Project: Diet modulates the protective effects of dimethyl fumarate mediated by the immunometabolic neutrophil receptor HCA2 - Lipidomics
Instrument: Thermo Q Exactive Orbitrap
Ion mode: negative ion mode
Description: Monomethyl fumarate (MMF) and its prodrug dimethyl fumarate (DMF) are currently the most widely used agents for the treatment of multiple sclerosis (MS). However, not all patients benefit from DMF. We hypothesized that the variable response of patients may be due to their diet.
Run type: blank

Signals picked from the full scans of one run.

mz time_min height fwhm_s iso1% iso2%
1012.805 17.47 9.2e3 22 - -
1126.767 17.54 9.2e3 20 - -
336.859 17.57 1.3e4 26 - -
694.401 17.59 1.1e4 14 - -
679.399 17.59 1.1e4 14 - -
728.475 17.59 9.0e3 17 - -
949.816 17.62 1.1e4 21 - -
1170.786 17.62 1.0e4 14 - -
1085.796 17.62 9.6e3 16 - -
1693.426 17.64 1.5e4 9 99 105
719.862 17.64 9.2e3 27 - -
904.877 17.67 1.0e4 47 - -
374.907 17.67 9.9e3 74 - -
1124.768 17.67 9.9e3 10 - -
862.851 17.67 9.8e3 42 - -
1003.789 17.67 9.3e3 14 - -
674.886 17.67 9.1e3 62 - -
922.799 17.67 8.9e3 8 - -
1138.930 17.69 9.0e3 12 - -
948.752 17.69 9.0e3 16 - -
844.806 17.71 1.4e4 207 - -
726.287 17.74 1.9e4 17 - -
560.904 17.74 1.2e4 118 - -
1014.827 17.74 1.1e4 11 - -
912.794 17.74 1.0e4 30 - -
616.847 17.74 1.0e4 18 - -
776.869 17.74 9.6e3 44 - -
632.782 17.74 9.6e3 21 - -
819.809 17.74 9.4e3 32 - -
991.807 17.74 9.0e3 17 - -
874.795 17.76 1.5e4 97 - -
716.259 17.76 1.5e4 12 - -
1011.843 17.76 9.7e3 14 - -
667.846 17.78 1.1e4 163 - -
690.883 17.78 1.0e4 27 - -
500.854 17.78 1.0e4 52 - -
946.838 17.78 9.9e3 34 - -
742.875 17.80 1.2e4 62 - -
934.826 17.80 1.1e4 21 - -
1024.776 17.87 1.2e4 25 - -
960.801 17.87 1.1e4 25 - -
990.793 17.89 9.0e3 18 - -
928.766 17.94 9.3e3 58 - -
1766.447 17.97 1.6e4 6 95 -
352.854 17.99 2.1e4 9 - -
512.801 17.99 2.0e4 28 - -
366.870 17.99 1.4e4 18 - -
640.335 17.99 1.3e4 46 - -
553.804 17.99 1.2e4 99 - -
728.475 17.99 1.1e4 52 - -
679.853 17.99 1.0e4 136 - -
1204.776 18.02 1.3e4 56 - -
827.049 18.02 9.9e3 121 - -
1038.813 18.02 9.9e3 24 - -
1058.781 18.02 9.4e3 30 - -
747.842 18.04 1.0e4 29 - -
608.811 18.06 2.8e4 60 - -
744.786 18.06 2.3e4 60 - -
554.838 18.06 2.3e4 59 - -
640.843 18.06 2.2e4 245 - -
622.826 18.06 2.2e4 29 - -
758.802 18.06 2.0e4 31 - -
724.805 18.06 1.8e4 232 - -
826.789 18.06 1.8e4 27 - -
547.857 18.06 1.0e4 31 - -
987.804 18.06 9.3e3 24 - -
588.826 18.09 2.0e4 156 - -
733.464 18.09 1.0e4 46 - -
912.795 18.09 9.4e3 16 - -
476.895 18.13 1.8e4 209 - -
498.785 18.13 1.7e4 46 - -
1138.931 18.16 1.7e4 43 - -
683.833 18.16 1.4e4 234 - -
803.822 18.16 1.1e4 55 80 -
749.848 18.16 1.0e4 56 - -
1194.997 18.16 9.8e3 18 - -
783.837 18.16 9.5e3 34 - -
667.373 18.16 9.2e3 27 - -
1030.755 18.16 9.0e3 23 - -
326.904 18.18 1.9e4 133 - -
690.450 18.18 1.2e4 25 - -
743.493 18.18 1.1e4 25 - -
672.447 18.18 1.1e4 49 - -
701.483 18.18 1.1e4 25 - -
632.782 18.18 1.1e4 23 - -
1156.774 18.18 1.0e4 13 - -
948.751 18.18 9.5e3 39 - -
686.754 18.18 9.1e3 11 - -
690.815 18.23 2.7e4 59 - -
894.776 18.23 1.4e4 89 - -
599.858 18.23 1.3e4 59 - -
602.844 18.23 1.1e4 78 - -
750.847 18.23 1.0e4 125 - -
462.879 18.25 2.5e4 138 - -
812.774 18.25 1.7e4 62 - -
880.763 18.25 1.5e4 38 - -
944.817 18.25 1.2e4 42 - -
1142.759 18.25 1.1e4 18 - -
383.983 18.25 1.1e4 27 - -
384.863 18.25 1.0e4 86 - -
665.053 18.25 1.0e4 169 - -
962.765 18.25 1.0e4 24 - -
523.511 18.27 2.0e4 110 - -
656.814 18.27 2.0e4 233 - -
942.780 18.27 1.3e4 87 - -
586.870 18.27 1.1e4 500 - -
1129.902 18.27 1.0e4 28 - -
1842.454 18.29 1.3e4 6 - -
878.851 18.29 1.3e4 74 - -
860.780 18.29 1.2e4 107 - -
842.791 18.32 1.1e4 11 - -
1465.972 18.32 1.0e4 36 - -
679.853 18.32 1.0e4 10 - -
871.811 18.32 9.9e3 12 - -
1174.784 18.32 9.7e3 8 - -
1082.813 18.34 9.9e3 13 - -
1056.782 18.34 9.2e3 7 - -
1150.801 18.34 9.2e3 17 - -
800.863 18.36 1.5e4 114 - -
774.802 18.36 1.2e4 51 - -
483.929 18.36 1.1e4 22 - -
647.131 18.36 1.1e4 14 - -
868.849 18.36 9.8e3 18 - -
894.843 18.36 9.6e3 11 - -
980.833 18.36 9.6e3 29 - -
1272.761 18.36 9.4e3 7 - -
731.884 18.36 9.4e3 62 - -
922.801 18.38 9.0e3 49 - -
792.789 18.41 1.7e4 186 - -
734.460 18.41 1.0e4 36 - -
708.881 18.41 9.1e3 11 - -
819.809 18.43 9.5e3 39 - -
960.799 18.43 9.2e3 18 - -
990.790 18.46 1.2e4 8 - -
694.401 18.46 1.2e4 53 - -
1166.964 18.46 1.1e4 18 - -
697.849 18.46 1.0e4 146 - -
512.801 18.46 9.5e3 10 - -
336.859 18.48 1.3e4 17 - -
1250.056 18.48 1.1e4 17 - -
735.833 18.50 1.3e4 130 - -
679.399 18.50 1.1e4 50 - -
750.847 18.50 9.0e3 7 - -
1100.868 18.53 1.3e4 52 - -
397.227 18.53 9.5e3 247 - -
738.819 18.55 1.5e4 145 - -
844.858 18.57 1.4e4 45 - -
871.809 18.57 1.3e4 8 - -
1210.993 18.57 1.1e4 35 - -
733.834 18.57 1.1e4 33 - -
538.530 18.57 1.1e4 83 - -
706.815 18.59 1.1e4 38 - -
1249.051 18.59 1.0e4 36 - -
1194.995 18.59 9.5e3 20 - -
938.794 18.62 2.6e4 131 - -
668.845 18.62 1.4e4 162 - -
697.848 18.62 1.1e4 10 - -
1071.777 18.62 1.1e4 20 - -
1223.028 18.62 1.0e4 30 - -
552.546 18.62 9.2e3 11 - -
990.791 18.64 1.1e4 14 - -
958.833 18.64 1.0e4 19 - -
736.832 18.64 9.2e3 168 - -
858.822 18.66 1.3e4 180 - -
776.870 18.66 1.0e4 71 - -
1021.800 18.69 1.1e4 10 - -
1217.778 18.69 1.1e4 14 - -
708.882 18.69 1.0e4 26 - -
772.886 18.69 9.5e3 27 - -
953.808 18.69 9.1e3 12 - -
906.828 18.71 1.4e4 22 - -
1142.758 18.71 1.3e4 22 - -
1258.746 18.71 1.2e4 34 - -
919.815 18.71 1.2e4 36 - -
715.118 18.71 1.1e4 62 - -
842.791 18.71 1.1e4 34 - -
1002.811 18.71 1.1e4 18 - -
987.804 18.71 1.0e4 26 - -
543.875 18.71 9.7e3 123 - -
679.853 18.71 9.7e3 16 - -
987.069 18.71 9.0e3 16 - -
786.846 18.73 1.3e4 54 - -
719.861 18.73 1.3e4 40 - -
960.801 18.73 1.1e4 8 - -
833.863 18.73 1.1e4 15 - -
570.838 18.73 1.0e4 133 - -
605.514 18.73 1.0e4 68 - -
1110.789 18.73 9.5e3 12 - -
1055.788 18.75 1.4e4 16 - -
1126.766 18.75 1.2e4 14 - -
994.798 18.75 1.2e4 24 - -
956.790 18.75 1.1e4 212 - -
869.087 18.75 1.1e4 19 - -
674.886 18.75 1.0e4 47 - -
962.831 18.75 1.0e4 13 - -
883.822 18.75 9.2e3 9 - -
761.857 18.75 9.0e3 8 - -
1074.769 18.77 1.7e4 103 - -
1282.789 18.77 1.4e4 63 - -
715.848 18.77 1.4e4 48 - -
787.848 18.77 1.2e4 33 - -
333.938 18.77 9.5e3 18 - -
690.883 18.80 2.0e4 56 - -
1272.762 18.80 1.0e4 19 - -
944.816 18.82 1.3e4 31 - -
351.135 18.82 1.0e4 119 - -
765.837 18.84 1.2e4 109 - -
537.526 18.86 2.5e4 107 - -
912.845 18.86 1.6e4 148 - -
888.802 18.86 1.3e4 86 - -
1465.969 18.86 9.1e3 15 - -
1099.868 18.89 2.2e4 46 - -
1990.489 18.89 1.3e4 5 - -
1124.771 18.89 1.2e4 15 - -
599.857 18.89 1.1e4 43 - -
818.836 18.89 1.0e4 14 - -
668.844 18.89 1.0e4 19 - -
819.810 18.89 9.7e3 9 - -
1102.795 18.91 1.4e4 63 - -
670.831 18.91 1.3e4 112 - -
774.803 18.91 1.2e4 15 - -
1014.826 18.91 1.0e4 19 - -
374.907 18.91 9.7e3 30 - -
833.825 18.91 9.4e3 56 - -
700.444 18.95 2.6e4 16 - -
666.369 18.95 2.5e4 113 - -
638.337 18.95 1.8e4 34 - -
743.492 18.95 1.6e4 38 - -
694.400 18.95 1.6e4 42 - -
654.859 18.95 1.5e4 150 - -
622.826 18.95 1.5e4 38 - -
672.447 18.95 1.5e4 34 - -
690.450 18.95 1.5e4 15 - -
1129.900 18.95 1.4e4 27 - -
701.483 18.95 1.4e4 21 - -
672.412 18.95 1.4e4 114 - -
640.335 18.95 1.2e4 14 - -
734.459 18.95 1.2e4 23 - -
1101.869 18.95 1.1e4 12 - -
1071.834 18.95 1.1e4 15 - -
738.700 18.95 1.0e4 11 - -
696.398 18.95 1.0e4 15 - -
662.382 18.95 9.4e3 12 - -
887.798 18.98 9.9e3 10 - -
1212.995 19.00 1.1e4 16 - -
733.834 19.00 1.0e4 15 - -
504.867 19.00 9.9e3 49 - -
942.779 19.00 9.8e3 24 - -
922.801 19.02 1.2e4 29 - -
1272.762 19.02 1.1e4 10 - -
1006.781 19.05 1.7e4 142 - -
1142.757 19.05 1.2e4 7 - -
728.474 19.05 1.2e4 33 - -
551.542 19.07 2.5e4 137 - -
826.857 19.07 1.5e4 40 - -
806.805 19.07 1.3e4 19 - -
526.895 19.07 1.1e4 64 - -
621.621 19.07 1.0e4 22 - -
1011.843 19.07 1.0e4 62 - -
566.562 19.07 9.3e3 10 - -
808.839 19.09 1.8e4 63 - -
731.884 19.09 1.4e4 31 - -
1095.818 19.09 1.4e4 30 - -
910.778 19.09 9.8e3 20 - -
867.813 19.12 1.5e4 123 - -
876.828 19.12 1.5e4 41 - -
799.870 19.12 1.5e4 34 - -
1112.744 19.12 1.4e4 24 - -
611.863 19.12 1.2e4 75 - -
1019.795 19.12 1.2e4 8 - -
919.815 19.12 1.1e4 15 - -
1071.779 19.12 1.1e4 15 - -
990.787 19.12 1.1e4 16 - -
1238.770 19.14 1.4e4 22 - -
827.049 19.14 1.0e4 34 - -
991.808 19.14 9.5e3 15 - -
894.845 19.16 1.0e4 20 - -
688.847 19.16 9.4e3 11 - -
467.448 19.16 9.2e3 20 - -
570.838 19.18 1.4e4 16 - -
860.779 19.18 1.3e4 53 - -
697.849 19.18 1.1e4 22 - -
998.821 19.18 9.9e3 18 - -
615.845 19.21 1.3e4 225 - -
1336.761 19.21 1.3e4 39 - -
667.372 19.21 1.2e4 34 - -
1080.865 19.21 1.1e4 34 - -
697.888 19.21 1.1e4 14 - -
351.135 19.21 9.5e3 19 - -
620.859 19.21 9.2e3 14 - -
667.845 19.23 1.2e4 67 - -
740.895 19.23 9.7e3 7 - -
840.873 19.25 9.7e3 23 - -
1277.082 19.27 1.4e4 5 - -
826.790 19.27 1.2e4 11 - -
751.820 19.27 1.2e4 149 - -
1240.028 19.30 1.3e4 15 - -
690.450 19.30 1.2e4 15 - -
728.510 19.30 1.2e4 38 - -
801.823 19.30 1.1e4 23 - -
1251.057 19.30 1.0e4 11 - -
1242.769 19.30 1.0e4 9 - -
819.808 19.30 1.0e4 20 - -
880.763 19.30 9.6e3 14 - -
962.833 19.32 1.4e4 19 - -
888.801 19.32 1.3e4 27 - -
944.815 19.32 1.2e4 39 - -
672.907 19.32 9.0e3 9 - -
1020.796 19.34 2.2e4 169 - -
974.816 19.34 1.5e4 73 - -
800.861 19.34 1.1e4 41 - -
670.831 19.34 1.1e4 19 - -
658.811 19.34 9.3e3 15 - -
952.809 19.36 2.8e4 189 - -
1100.866 19.36 2.0e4 42 - -
1044.757 19.36 1.6e4 80 - -
752.825 19.36 1.2e4 8 - -
1223.025 19.36 1.2e4 15 - -
1170.779 19.36 1.1e4 34 - -
776.818 19.39 2.2e4 29 - -
1038.812 19.39 1.8e4 89 - -
1204.775 19.39 1.7e4 67 - -
1088.783 19.39 1.7e4 103 - -
1106.796 19.39 1.2e4 19 - -
956.789 19.39 1.2e4 30 - -
401.926 19.39 9.2e3 11 - -
942.778 19.41 1.0e4 22 - -
820.813 19.43 1.3e4 164 - -
1404.740 19.43 1.3e4 16 - -
776.868 19.43 1.2e4 34 - -
770.852 19.43 1.2e4 14 - -
1156.774 19.43 1.2e4 20 - -
733.834 19.43 1.2e4 26 - -
483.929 19.43 9.8e3 28 - -
869.810 19.43 9.2e3 12 - -
1102.795 19.46 1.8e4 27 - -
1002.810 19.46 1.3e4 19 - -
842.790 19.46 1.2e4 30 - -
994.800 19.46 1.2e4 15 - -
740.894 19.46 1.1e4 39 - -
935.846 19.46 1.1e4 8 - -
828.852 19.46 9.3e3 16 - -
731.883 19.48 1.7e4 37 - -
1217.778 19.48 1.1e4 20 - -
430.155 19.48 1.1e4 26 - -
736.831 19.48 9.7e3 28 - -
620.859 19.50 1.1e4 15 - -
699.880 19.50 9.9e3 20 - -
417.211 19.50 9.3e3 14 - -
894.845 19.52 1.4e4 20 - -
597.858 19.52 1.2e4 58 - -
1150.799 19.52 1.1e4 30 - -
978.765 19.52 1.1e4 16 - -
926.812 19.55 1.4e4 189 - -
759.061 19.55 1.1e4 20 - -
1350.777 19.57 1.7e4 72 - -
919.814 19.57 1.5e4 11 - -
1003.788 19.57 1.4e4 101 - -
719.861 19.57 1.3e4 16 - -
906.825 19.57 1.3e4 6 - -
745.852 19.57 1.0e4 5 - -
969.840 19.59 1.4e4 9 - -
874.793 19.59 1.3e4 17 - -
901.852 19.59 1.2e4 32 - -
829.844 19.59 9.7e3 11 - -
578.953 19.59 9.4e3 11 - -
718.832 19.59 9.3e3 30 - -
611.863 19.59 9.2e3 11 - -
747.839 19.61 1.0e4 11 - -
922.797 19.64 1.5e4 16 - -
767.868 19.64 1.2e4 24 - -
761.858 19.64 9.1e3 10 - -
1100.866 19.66 1.6e4 35 - -
770.094 19.66 1.2e4 141 - -
526.895 19.66 1.1e4 16 - -
949.816 19.68 1.2e4 7 - -
753.854 19.68 1.1e4 19 - -
1258.745 19.70 1.5e4 53 - -
735.833 19.70 1.4e4 14 - -
806.804 19.70 1.3e4 43 - -
647.131 19.70 1.0e4 24 - -
668.844 19.70 9.2e3 7 - -
1052.828 19.72 1.2e4 16 - -
783.837 19.75 1.6e4 46 - -
1024.776 19.75 1.5e4 15 - -
998.822 19.75 1.3e4 28 - -
597.135 19.75 1.0e4 16 - -
976.770 19.77 1.7e4 56 - -
1082.812 19.77 1.4e4 27 - -
787.848 19.77 1.2e4 34 - -
1213.995 19.80 1.2e4 23 - -
333.938 19.80 1.2e4 14 - -
1054.867 19.80 9.2e3 11 - -
565.557 19.82 2.5e4 110 - -
876.828 19.82 1.7e4 38 - -
1106.802 19.82 1.6e4 8 - -
930.836 19.82 1.6e4 74 - -
888.800 19.82 1.5e4 26 - -
604.919 19.82 1.1e4 107 - -
1096.772 19.82 9.4e3 11 - -
